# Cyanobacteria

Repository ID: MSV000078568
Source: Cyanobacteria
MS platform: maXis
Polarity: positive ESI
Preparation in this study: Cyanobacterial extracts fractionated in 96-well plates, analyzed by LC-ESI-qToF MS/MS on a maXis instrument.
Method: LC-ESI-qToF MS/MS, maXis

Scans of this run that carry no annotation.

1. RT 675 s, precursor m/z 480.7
170.6[7]
210.2[5]
226.3[5]
235.1[4]
255.1[4]
256.3[6]
279.9[5]
287.3[5]
312.3[6]
320.9[4]
366.9[4]
415.3[5]
441.3[4]
464.9[6]
477.5[4]
477.5[7]
478.6[6]
480.6[100]

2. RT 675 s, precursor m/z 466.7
65.3[6]
131.0[6]
184.9[6]
214.1[6]
228.2[5]
254.1[6]
262.9[6]
277.1[6]
284.8[7]
329.2[6]
352.8[6]
385.2[6]
430.3[8]
464.5[9]
466.4[6]
466.5[7]
466.5[100]
466.8[6]

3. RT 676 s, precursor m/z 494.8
155.2[1]
159.0[2]
227.0[12]
242.1[1]
242.3[1]
271.3[1]
293.0[1]
362.9[3]
407.3[1]
425.1[1]
425.2[1]
430.9[1]
454.8[1]
455.3[1]
463.9[1]
492.5[2]
494.6[100]
495.1[1]

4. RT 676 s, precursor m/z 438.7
58.9[3]
83.2[2]
128.2[2]
177.0[2]
214.2[3]
215.3[2]
242.3[3]
243.3[2]
254.1[2]
276.0[2]
308.2[3]
341.0[2]
369.2[2]
371.2[4]
405.4[2]
409.8[2]
436.6[2]
438.5[100]

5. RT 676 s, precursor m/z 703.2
159.0[44]
211.6[8]
216.9[7]
226.9[100]
362.9[42]
363.9[7]
430.9[85]
432.9[9]
498.9[12]
503.9[7]
566.9[19]
634.9[20]
635.4[7]
641.7[7]
669.5[16]
701.4[8]
702.9[7]
703.5[9]

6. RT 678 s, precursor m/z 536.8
226.9[10]
242.3[10]
269.3[9]
270.3[9]
283.2[9]
284.3[16]
312.8[10]
313.3[11]
362.9[9]
469.3[10]
471.8[13]
491.8[10]
492.5[9]
533.8[9]
534.4[9]
534.4[12]
534.5[9]
536.6[100]

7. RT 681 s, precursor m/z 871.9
159.0[4]
227.0[18]
362.9[8]
430.9[7]
498.9[7]
533.3[19]
534.3[7]
535.3[4]
564.3[3]
566.9[6]
592.3[25]
593.3[59]
594.3[22]
595.3[7]
702.9[3]
868.6[3]
871.6[100]
871.7[3]

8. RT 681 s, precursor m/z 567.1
159.0[57]
160.0[17]
202.1[11]
226.9[100]
228.0[10]
253.9[9]
280.7[9]
294.9[35]
356.9[11]
362.9[75]
363.9[12]
430.9[33]
469.3[10]
501.4[10]
509.6[9]
520.6[9]
522.6[10]
533.6[12]

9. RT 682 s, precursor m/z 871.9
159.0[5]
226.9[19]
294.9[3]
362.9[4]
430.9[10]
498.9[6]
533.3[16]
534.3[5]
566.9[7]
567.9[2]
592.3[28]
593.3[54]
594.3[18]
595.3[9]
634.9[6]
702.9[5]
869.7[2]
871.6[100]

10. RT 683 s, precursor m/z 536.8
123.3[10]
125.0[10]
254.3[10]
278.1[10]
284.3[25]
285.3[8]
336.9[9]
340.4[10]
438.5[9]
439.4[9]
447.2[8]
458.4[9]
476.5[9]
481.5[9]
490.9[10]
534.8[11]
536.6[100]
536.8[9]

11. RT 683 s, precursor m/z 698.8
159.0[14]
175.5[7]
226.9[100]
243.7[8]
294.9[11]
311.3[10]
329.2[8]
362.9[11]
430.9[26]
498.9[11]
560.9[7]
566.9[20]
567.9[9]
630.5[8]
634.9[12]
669.5[7]
698.5[52]
699.0[33]

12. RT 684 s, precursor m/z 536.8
97.0[9]
159.0[8]
227.0[14]
240.3[9]
254.3[12]
284.3[29]
308.8[7]
329.1[7]
364.3[8]
430.9[12]
460.1[9]
471.8[9]
492.5[9]
509.1[8]
533.3[9]
534.3[11]
534.9[8]
536.6[100]
